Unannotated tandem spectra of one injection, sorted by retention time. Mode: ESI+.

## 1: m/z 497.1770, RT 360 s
	114.090  283
	149.026  402
	189.056  389
	207.066  999
	215.096  285
	247.090  160
	247.099  243
	265.108  547
	268.219  174
	296.242  150

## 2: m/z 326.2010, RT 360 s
	100.118  101
	105.034  106
	124.114  378
	151.043  101
	152.110  999
	161.098  150
	162.070  101
	208.083  116
	245.147  108
	297.151  104

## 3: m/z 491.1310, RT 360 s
	112.118  521
	149.025  398
	207.065  505
	265.106  980
	265.117  999
	269.101  448
	340.265  511
	343.175  451
	405.075  495
	473.238  574

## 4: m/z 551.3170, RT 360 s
	207.067  463
	309.141  393
	352.797  378
	355.192  378
	452.172  378
	473.235  480
	506.236  850
	522.168  653
	533.044  999
	534.232  496

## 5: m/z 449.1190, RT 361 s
	117.075  66
	149.023  239
	181.052  66
	189.060  105
	207.063  254
	207.075  168
	209.169  64
	243.085  65
	265.107  999
	266.114  104

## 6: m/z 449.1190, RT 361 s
	114.092  83
	149.023  113
	207.066  389
	225.075  59
	265.109  999
	266.117  160
	268.730  58
	292.092  63
	389.287  67
	391.094  70

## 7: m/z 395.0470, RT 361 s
	149.024  999
	150.027  57
	171.005  249
	207.065  616
	208.069  48
	229.047  449
	230.051  35

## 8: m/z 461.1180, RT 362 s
	149.023  438
	149.028  197
	157.051  175
	207.064  999
	237.000  194
	247.061  168
	255.085  275
	265.104  945
	266.108  312
	403.099  227

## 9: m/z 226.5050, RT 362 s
	77.038  255
	79.054  437
	81.070  485
	83.085  230
	84.086  360
	93.070  616
	95.087  999
	107.085  462
	111.081  436
	121.102  338

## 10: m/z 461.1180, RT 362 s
	149.018  122
	149.025  115
	150.034  105
	157.050  140
	207.066  999
	265.096  155
	265.108  430
	265.119  278
	266.112  118
	403.103  198

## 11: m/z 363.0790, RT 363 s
	121.035  43
	149.023  999
	150.029  44
	189.057  108
	207.067  327
	282.138  184

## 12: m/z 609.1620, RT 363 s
	207.064  131
	283.145  163
	323.735  140
	381.114  126
	403.101  999
	404.112  150
	493.172  559
	519.187  143
	529.413  169
	591.229  122

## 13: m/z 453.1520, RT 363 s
	103.040  38
	113.023  330
	113.031  151
	149.024  37
	171.065  999
	172.065  34
	172.072  44

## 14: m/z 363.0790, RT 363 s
	121.030  32
	149.023  999
	150.025  54
	189.055  87
	189.063  33
	207.066  307
	208.077  33
	282.139  298

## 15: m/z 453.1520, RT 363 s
	103.040  38
	113.024  547
	171.065  999
	207.070  51

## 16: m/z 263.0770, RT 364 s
	105.034  234
	115.055  522
	116.061  49
	143.049  999
	149.029  56
	202.071  44
	202.082  142
	215.085  49
	217.102  94
	227.081  49

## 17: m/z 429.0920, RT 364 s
	121.029  33
	149.024  999
	189.055  87
	205.052  331
	207.065  155
	208.067  32
	263.090  43
	297.039  248
	355.078  57

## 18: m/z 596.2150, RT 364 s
	89.063  59
	133.088  73
	149.025  999
	193.055  59
	237.075  126
	237.086  63
	281.101  242
	281.115  67
	473.146  548
	474.156  172

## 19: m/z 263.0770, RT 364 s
	77.039  61
	105.034  280
	115.054  534
	115.061  145
	116.058  58
	143.050  999
	202.077  61
	217.101  86
	227.083  69
	245.107  70

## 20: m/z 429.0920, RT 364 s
	149.024  999
	150.028  54
	189.058  155
	205.048  419
	207.063  100
	208.073  53
	297.040  263
	298.047  65
	355.083  75
	371.068  46

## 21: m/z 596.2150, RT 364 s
	89.060  169
	149.023  999
	150.026  49
	193.050  99
	237.082  98
	281.103  303
	282.103  62
	325.125  66
	473.143  411
	474.151  105

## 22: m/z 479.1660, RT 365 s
	207.072  86
	265.107  128
	287.138  125
	293.133  79
	313.118  75
	337.131  337
	338.129  75
	406.214  585
	435.199  999
	436.205  154

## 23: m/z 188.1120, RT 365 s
	79.054  349
	80.061  86
	98.023  93
	105.072  330
	106.064  999
	106.071  522
	115.048  112
	141.074  88
	143.097  86
	145.066  140

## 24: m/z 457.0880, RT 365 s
	149.024  999
	149.071  855
	167.996  178
	175.005  409
	189.051  193
	233.046  174
	323.110  187
	381.060  789
	381.075  242
	382.062  176

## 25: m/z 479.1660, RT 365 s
	287.136  67
	292.129  144
	293.137  87
	337.120  64
	337.133  107
	381.117  75
	406.218  302
	406.717  92
	435.203  999
	436.203  125

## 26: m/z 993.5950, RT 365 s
	133.091  543
	541.245  999
	573.286  617
	708.390  444
	747.377  506
	749.489  481
	754.787  543
	761.222  617
	826.868  580
	976.313  543

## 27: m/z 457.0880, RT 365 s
	123.093  174
	149.024  922
	149.072  999
	167.083  169
	175.005  232
	189.057  353
	207.064  227
	233.045  167
	233.091  218
	381.059  508

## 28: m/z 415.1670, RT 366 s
	149.027  281
	201.058  474
	207.072  341
	315.211  999
	316.140  477
	332.139  269
	333.134  392
	334.138  746
	334.183  389
	343.136  859

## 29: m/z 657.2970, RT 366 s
	207.066  261
	378.654  211
	389.103  367
	463.101  223
	488.176  308
	509.299  999
	548.701  291
	603.200  561
	639.225  257
	648.956  299

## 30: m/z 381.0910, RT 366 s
	99.008  426
	121.103  58
	149.024  999
	150.027  138
	157.048  349
	157.058  197
	157.067  104
	158.055  61
	207.066  692
	217.071  81

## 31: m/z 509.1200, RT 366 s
	149.022  578
	207.071  999
	229.086  547
	266.216  571
	281.150  609
	295.166  753
	361.106  526
	464.238  794
	481.722  898
	500.356  619

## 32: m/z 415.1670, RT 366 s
	233.143  396
	241.025  412
	315.209  581
	332.126  391
	333.128  962
	334.148  963
	334.225  534
	334.241  395
	343.135  999
	415.166  390

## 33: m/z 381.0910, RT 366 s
	99.008  358
	149.024  999
	157.050  222
	189.060  99
	206.145  85
	207.066  544
	245.146  81
	246.124  122
	265.104  79
	326.186  99

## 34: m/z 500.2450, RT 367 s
	115.102  649
	170.115  688
	207.063  948
	209.090  714
	262.085  902
	263.171  623
	374.137  791
	418.165  649
	439.220  675
	483.357  999

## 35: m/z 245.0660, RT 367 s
	164.146  216
	202.078  999
	203.077  148
	215.080  224
	215.092  331
	216.093  198
	217.104  493
	226.078  563
	227.084  520
	228.102  197

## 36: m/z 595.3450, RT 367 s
	252.112  425
	265.096  439
	265.111  999
	283.734  453
	324.176  552
	324.767  814
	348.128  411
	382.309  446
	407.102  446
	484.214  495

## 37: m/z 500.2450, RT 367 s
	149.018  298
	207.066  999
	207.077  286
	210.150  257
	222.047  392
	265.109  373
	401.221  396
	468.845  314
	482.258  229
	482.707  224

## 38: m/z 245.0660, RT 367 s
	124.028  106
	164.143  189
	202.080  999
	215.086  301
	216.096  159
	217.099  127
	217.108  148
	226.078  490
	227.086  723
	228.094  177

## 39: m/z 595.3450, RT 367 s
	99.011  328
	157.051  999
	207.069  316
	265.110  676
	382.102  702
	448.340  400
	485.257  681
	534.732  604
	546.748  353
	554.151  348

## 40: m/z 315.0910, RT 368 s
	188.070  139
	188.106  546
	198.099  126
	215.120  334
	268.157  217
	269.200  237
	271.155  222
	274.163  165
	286.169  363
	297.198  999

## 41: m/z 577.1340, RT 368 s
	149.027  168
	179.025  258
	179.036  240
	207.065  368
	207.077  223
	215.090  198
	229.047  504
	265.109  999
	363.070  233
	403.096  449

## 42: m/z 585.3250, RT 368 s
	89.068  623
	99.043  999
	133.088  940
	175.096  398
	177.114  444
	207.062  424
	224.829  340
	347.229  542
	544.271  366
	566.939  340

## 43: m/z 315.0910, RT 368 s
	188.074  659
	188.107  441
	198.094  310
	215.119  894
	269.201  821
	269.221  295
	274.166  260
	286.162  311
	297.194  999
	298.202  330

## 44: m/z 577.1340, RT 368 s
	179.031  999
	207.061  398
	215.099  288
	229.052  745
	265.099  394
	265.113  767
	363.075  301
	403.097  506
	421.111  460
	461.150  253

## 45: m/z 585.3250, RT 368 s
	89.058  495
	99.043  999
	133.082  413
	156.104  283
	177.120  539
	265.109  407
	296.763  471
	543.396  245
	567.347  259
	585.332  766

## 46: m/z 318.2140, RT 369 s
	129.071  94
	134.097  102
	190.159  999
	191.161  139
	218.154  852
	219.157  120
	236.155  85
	236.170  671
	237.166  120
	248.110  101

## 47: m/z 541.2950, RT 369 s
	95.113  563
	99.051  645
	207.061  753
	351.207  540
	351.850  608
	373.145  472
	395.162  940
	421.113  853
	453.717  517
	541.288  999

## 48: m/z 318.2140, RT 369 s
	134.098  141
	148.112  215
	149.021  92
	149.118  145
	190.160  999
	191.161  153
	218.156  581
	236.164  463
	236.176  419
	237.161  174

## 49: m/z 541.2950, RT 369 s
	99.050  446
	114.102  467
	144.084  464
	207.062  375
	335.198  501
	395.167  400
	416.155  415
	421.104  431
	421.119  444
	541.301  999

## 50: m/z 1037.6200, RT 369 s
	413.113  26
	547.200  23
	644.846  26
	863.722  29
	876.321  23
	878.215  26
	970.465  26
	978.194  47
	1026.080  29
	1037.613  999

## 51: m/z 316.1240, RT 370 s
	117.070  362
	143.043  316
	143.058  264
	150.128  407
	188.073  999
	188.084  339
	216.063  293
	217.169  669
	235.183  360
	259.228  343

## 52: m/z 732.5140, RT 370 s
	232.131  11
	378.250  10
	479.354  10
	514.097  10
	544.231  14
	604.770  19
	622.105  16
	670.180  10
	686.389  9
	732.525  999

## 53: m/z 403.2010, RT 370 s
	105.040  418
	149.023  999
	154.067  406
	207.063  834
	229.045  478
	230.089  617
	286.230  491
	289.129  363
	321.106  442
	363.181  430

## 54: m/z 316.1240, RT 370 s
	107.012  100
	143.050  338
	150.129  133
	160.072  105
	171.089  93
	188.072  999
	189.071  117
	217.172  374
	259.222  116
	271.152  96

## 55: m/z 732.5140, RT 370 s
	112.117  480
	367.119  659
	403.107  509
	461.145  550
	471.754  489
	535.672  629
	540.260  589
	620.981  460
	686.404  999
	715.281  589

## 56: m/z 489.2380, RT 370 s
	105.079  405
	112.109  427
	247.052  389
	265.101  754
	265.114  999
	280.139  376
	420.258  368
	468.234  678
	471.222  847
	473.203  383

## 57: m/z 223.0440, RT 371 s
	97.967  77
	151.053  105
	151.061  84
	176.063  902
	177.069  772
	178.078  135
	190.085  75
	194.076  96
	205.067  999
	206.068  91

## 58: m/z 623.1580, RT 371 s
	145.116  536
	149.031  555
	207.064  999
	265.116  452
	291.172  321
	342.172  314
	459.225  339
	563.175  321
	575.760  438
	605.172  518

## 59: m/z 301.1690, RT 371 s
	91.054  527
	104.063  999
	104.069  634
	176.144  766
	189.123  646
	215.189  935
	219.144  826
	256.026  587
	260.127  587
	283.127  670

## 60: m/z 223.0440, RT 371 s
	91.056  65
	97.971  164
	137.966  58
	151.052  128
	165.075  98
	176.061  570
	177.069  618
	178.078  120
	205.066  999
	206.072  84

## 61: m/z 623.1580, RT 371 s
	207.064  905
	229.047  999
	229.062  311
	251.097  396
	265.115  701
	377.128  302
	505.245  245
	507.472  255
	509.754  419
	540.424  250

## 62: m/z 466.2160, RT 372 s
	207.062  348
	216.058  344
	236.127  999
	273.094  288
	295.092  386
	300.198  362
	322.163  293
	353.216  352
	404.217  274
	431.344  302

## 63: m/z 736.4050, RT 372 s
	202.098  66
	207.068  58
	419.087  53
	589.294  80
	599.271  55
	624.210  53
	719.305  72
	722.527  81
	728.562  109
	736.400  999

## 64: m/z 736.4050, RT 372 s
	175.109  127
	207.067  121
	396.104  152
	404.226  107
	584.212  132
	591.433  179
	642.344  154
	668.725  110
	693.034  141
	736.402  999

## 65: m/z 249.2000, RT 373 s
	85.077  60
	91.054  52
	107.084  48
	129.075  51
	150.129  999
	151.136  128
	163.115  52
	167.151  168
	167.163  166
	183.123  53

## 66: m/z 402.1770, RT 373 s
	149.023  53
	149.029  35
	189.049  31
	207.067  43
	212.070  37
	302.119  103
	303.123  39
	320.128  999
	321.132  215
	385.291  37

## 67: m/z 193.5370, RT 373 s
	69.988  143
	98.003  217
	101.036  226
	109.068  140
	135.043  149
	152.056  186
	165.069  399
	167.089  171
	178.077  999
	179.079  334

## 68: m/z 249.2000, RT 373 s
	81.076  74
	117.068  51
	119.083  44
	119.091  59
	147.082  37
	150.130  999
	163.109  39
	167.156  55
	177.070  51
	211.132  41

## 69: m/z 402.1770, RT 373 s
	149.023  87
	197.041  78
	207.067  122
	212.068  61
	214.090  60
	302.117  229
	302.137  61
	320.129  999
	321.137  83
	331.208  86

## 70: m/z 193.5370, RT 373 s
	93.072  200
	105.072  236
	107.048  241
	112.012  225
	121.028  190
	135.047  434
	152.060  380
	177.072  190
	178.079  999
	179.080  206

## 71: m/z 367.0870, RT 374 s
	112.114  142
	161.065  232
	213.005  130
	247.057  999
	247.073  263
	285.077  165
	285.184  160
	286.171  116
	309.071  732
	309.088  133

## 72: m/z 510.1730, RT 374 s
	114.092  101
	188.081  105
	207.068  60
	208.130  68
	217.097  57
	232.070  999
	261.087  220
	272.105  249
	301.114  184
	301.139  55

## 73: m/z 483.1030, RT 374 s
	114.089  620
	114.095  489
	159.021  654
	207.061  548
	207.074  476
	229.047  654
	229.059  465
	291.067  785
	363.065  999
	466.289  535

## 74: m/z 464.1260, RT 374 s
	207.063  951
	208.072  632
	229.048  704
	237.083  518
	248.060  598
	265.109  632
	266.111  999
	267.120  494
	268.118  887
	365.259  542

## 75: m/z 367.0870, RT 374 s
	112.110  168
	112.116  153
	159.019  116
	161.059  176
	189.048  120
	228.089  93
	247.059  606
	249.089  99
	309.076  999
	310.078  139

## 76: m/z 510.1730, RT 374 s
	217.096  50
	232.071  999
	233.073  67
	261.088  348
	272.103  201
	301.119  113
	379.714  41
	474.287  62
	474.305  52
	493.337  58

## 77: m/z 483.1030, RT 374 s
	114.092  999
	149.021  588
	171.007  305
	207.063  657
	210.154  323
	229.053  476
	245.199  287
	363.063  319
	363.079  461
	384.206  345

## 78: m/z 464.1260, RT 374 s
	149.024  835
	207.066  999
	238.077  485
	247.056  846
	248.058  676
	266.033  413
	266.112  715
	271.142  379
	282.244  735
	446.157  423

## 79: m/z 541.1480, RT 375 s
	99.048  204
	117.056  207
	207.069  225
	209.131  260
	247.055  212
	305.101  257
	335.111  298
	421.112  999
	421.128  240
	442.138  349

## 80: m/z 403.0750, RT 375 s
	149.026  999
	197.041  181
	207.062  464
	229.046  201
	255.077  173
	255.088  639
	256.086  146
	265.110  196
	321.217  233
	342.217  176

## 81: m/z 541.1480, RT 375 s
	179.035  303
	207.063  356
	215.053  391
	229.044  277
	265.112  321
	305.098  316
	363.075  343
	418.314  255
	421.113  999
	465.095  285

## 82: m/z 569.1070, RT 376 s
	149.024  61
	207.067  230
	229.047  999
	230.053  58

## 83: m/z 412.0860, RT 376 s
	114.095  134
	148.034  108
	148.042  310
	149.025  999
	150.035  107
	188.067  109
	189.054  259
	189.063  288
	207.066  215
	336.091  255

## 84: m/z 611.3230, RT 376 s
	175.071  414
	207.067  375
	312.701  329
	450.180  428
	468.150  375
	488.907  572
	492.199  618
	513.396  342
	537.190  999
	545.770  401

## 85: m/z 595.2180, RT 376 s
	133.085  136
	149.024  282
	207.076  287
	256.162  145
	309.123  220
	315.107  208
	371.174  124
	481.897  385
	578.234  168
	595.223  999

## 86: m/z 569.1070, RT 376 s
	149.026  62
	207.066  227
	229.047  999
	230.051  70

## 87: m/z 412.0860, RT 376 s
	114.092  210
	130.024  137
	148.042  456
	149.023  999
	188.067  96
	189.055  176
	206.083  114
	207.058  94
	336.088  341
	379.318  114

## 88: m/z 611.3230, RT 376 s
	207.071  676
	262.156  542
	307.183  471
	325.186  497
	445.344  497
	461.138  551
	522.743  480
	537.196  999
	537.208  511
	549.409  862

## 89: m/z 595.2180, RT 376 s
	207.070  535
	324.752  341
	331.141  431
	366.201  279
	372.261  327
	448.323  464
	550.236  277
	578.355  284
	587.447  322
	595.212  999

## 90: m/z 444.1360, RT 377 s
	149.023  140
	207.062  155
	220.107  98
	231.084  222
	231.097  109
	247.053  114
	247.062  143
	273.074  366
	278.135  179
	345.058  999

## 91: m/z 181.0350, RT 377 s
	98.963  168
	103.055  79
	105.071  66
	151.056  79
	152.062  999
	153.070  412
	153.077  135
	154.067  78
	165.072  158
	178.089  54

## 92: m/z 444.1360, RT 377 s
	149.024  100
	207.065  121
	215.091  67
	231.086  73
	247.054  83
	247.065  252
	273.069  104
	273.080  182
	278.129  73
	345.057  999

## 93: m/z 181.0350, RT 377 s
	91.055  159
	98.958  115
	98.965  120
	140.049  92
	151.053  189
	152.063  999
	153.065  305
	153.075  204
	154.073  95
	165.070  241

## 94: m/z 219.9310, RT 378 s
	92.051  300
	93.058  999
	115.054  405
	121.098  77
	161.092  70
	202.079  634
	202.086  234
	203.091  211
	203.100  123
	205.083  75

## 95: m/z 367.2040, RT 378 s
	112.114  146
	122.105  148
	149.031  186
	181.017  159
	203.081  350
	203.089  178
	210.038  190
	258.152  571
	267.150  261
	285.163  999

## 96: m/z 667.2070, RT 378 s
	249.877  370
	265.118  479
	313.162  523
	355.185  384
	421.112  999
	430.173  417
	461.147  913
	462.152  608
	521.206  344
	649.273  344

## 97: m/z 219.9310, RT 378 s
	92.053  104
	93.055  116
	93.060  223
	115.052  232
	115.059  443
	143.051  216
	165.076  139
	178.075  151
	202.081  999
	203.084  458

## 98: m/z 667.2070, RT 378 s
	227.259  194
	241.170  335
	269.102  237
	273.094  240
	428.111  200
	435.119  345
	435.138  247
	461.138  999
	473.173  266
	493.176  237

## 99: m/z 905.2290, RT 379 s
	121.023  56
	327.084  210
	453.115  142
	475.098  999
	476.100  183

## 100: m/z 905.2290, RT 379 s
	121.022  36
	327.080  221
	327.098  42
	453.115  100
	454.122  34
	475.099  999
	476.102  195

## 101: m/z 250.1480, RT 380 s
	79.053  252
	82.066  237
	82.075  363
	83.084  198
	105.073  548
	107.058  192
	107.087  216
	122.096  324
	133.070  525
	150.092  999

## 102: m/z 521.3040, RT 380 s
	114.091  999
	149.024  971
	207.067  838
	229.046  638
	265.113  875
	309.294  685
	380.108  790
	408.287  657
	421.132  647
	510.900  647

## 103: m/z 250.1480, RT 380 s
	79.057  240
	98.095  117
	105.070  153
	119.088  119
	133.070  172
	134.963  161
	136.116  148
	148.084  121
	150.085  402
	150.093  999

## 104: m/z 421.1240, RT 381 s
	87.046  267
	98.025  347
	149.024  999
	157.051  503
	180.102  246
	207.066  411
	215.089  296
	215.101  162
	256.155  640
	380.185  400

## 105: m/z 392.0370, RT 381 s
	100.111  300
	138.099  300
	148.119  256
	149.023  999
	149.031  275
	161.070  311
	209.066  256
	249.095  267
	293.182  267
	311.181  281

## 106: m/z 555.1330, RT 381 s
	149.024  215
	149.031  186
	207.067  701
	229.047  999
	230.048  126
	265.107  636
	265.123  131
	363.109  393
	457.151  417
	497.117  152

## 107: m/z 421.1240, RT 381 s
	87.045  158
	98.025  523
	149.024  999
	156.066  183
	157.049  306
	180.100  304
	207.065  536
	215.093  416
	256.154  569
	380.184  371

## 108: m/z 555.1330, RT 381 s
	149.023  295
	171.009  116
	207.067  570
	208.070  65
	229.049  999
	230.052  81
	265.109  463
	363.109  162
	457.142  95
	497.110  76

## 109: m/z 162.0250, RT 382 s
	65.039  999
	75.029  96
	79.052  51
	91.057  85
	103.020  183
	103.055  106
	107.052  104
	115.059  65
	121.026  433
	121.034  98

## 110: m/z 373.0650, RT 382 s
	149.022  999
	149.029  531
	204.983  100
	207.067  162
	207.079  134
	214.155  92
	249.094  85
	297.038  330
	356.178  185
	356.195  188

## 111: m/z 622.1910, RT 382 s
	149.021  79
	149.030  119
	157.047  128
	157.056  135
	175.062  129
	207.061  251
	207.071  262
	265.109  999
	266.111  65
	381.125  268

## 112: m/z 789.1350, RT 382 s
	417.056  999
	418.063  213
	608.036  36
	751.127  329
	752.124  34
	769.123  50
	769.149  55
	770.142  54
	789.135  35

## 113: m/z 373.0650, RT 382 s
	123.080  52
	149.024  999
	204.982  45
	207.064  169
	208.066  47
	247.105  58
	297.026  46
	297.042  165
	298.045  52
	356.188  175

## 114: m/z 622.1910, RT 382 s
	149.026  231
	157.044  77
	157.050  204
	157.057  61
	175.061  126
	207.064  638
	265.106  999
	266.110  116
	381.122  355
	382.118  44

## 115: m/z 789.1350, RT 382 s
	207.065  46
	417.056  999
	418.060  131
	751.133  113
	751.151  48
	752.146  45
	769.132  37

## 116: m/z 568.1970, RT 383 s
	207.067  379
	229.048  999
	261.091  155
	265.114  125
	330.145  229
	359.152  103
	359.161  172
	411.318  102
	421.111  118
	421.195  106

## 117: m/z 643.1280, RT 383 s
	149.027  292
	207.067  517
	263.025  535
	265.108  999
	266.113  281
	311.216  219
	321.067  259
	419.088  275
	469.085  378
	495.298  227

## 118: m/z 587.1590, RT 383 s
	87.043  77
	149.026  306
	157.050  999
	207.067  804
	208.066  93
	208.075  86
	265.114  157
	381.112  176
	381.128  225
	382.124  78

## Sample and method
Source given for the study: cover crops
Study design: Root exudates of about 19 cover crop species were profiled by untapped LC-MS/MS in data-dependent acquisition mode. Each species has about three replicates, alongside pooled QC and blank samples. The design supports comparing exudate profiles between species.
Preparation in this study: Root exudates analyzed by UPLC coupled to Xevo G2-XS Q-TOF mass spectrometer in fast DDA mode.
Material: root exudate
Dataset: CoverCrop RootExudates LCMS/MS DDA
